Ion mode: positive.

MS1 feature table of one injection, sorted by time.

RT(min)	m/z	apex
13.66	181.927	1.0e1
13.66	112.971	8.1e0
13.67	101.122	7.2e0
13.67	236.163	5.1e0
13.69	223.983	1.8e1
13.69	410.358	9.1e0
13.69	185.981	9.1e0
13.71	113.015	1.8e1
13.71	293.881	1.5e1
13.71	267.268	1.2e1
13.71	878.646	9.1e0
13.72	291.888	2.0e1
13.74	147.936	2.6e1
13.74	153.127	1.1e1
13.76	119.957	1.8e1
13.76	144.980	1.2e1
13.76	108.907	1.0e1
13.77	223.988	2.4e1
13.77	556.443	1.5e1
13.77	527.427	1.4e1
13.77	487.295	8.1e0
13.77	109.513	7.1e0
13.77	106.902	6.1e0
13.77	101.131	4.1e0
13.79	571.461	1.7e1
13.81	135.970	1.9e1
13.81	156.994	9.7e0
13.81	553.434	8.1e0
13.81	171.147	8.1e0
13.81	572.453	8.1e0
13.81	163.968	4.1e0
13.83	108.512	1.3e1
13.83	730.556	1.0e1
13.84	716.548	1.7e1
13.84	440.351	8.1e0
13.86	284.909	1.9e1
13.86	109.513	7.1e0
13.88	106.906	9.7e0
13.89	685.509	1.5e1
13.89	183.964	1.4e1
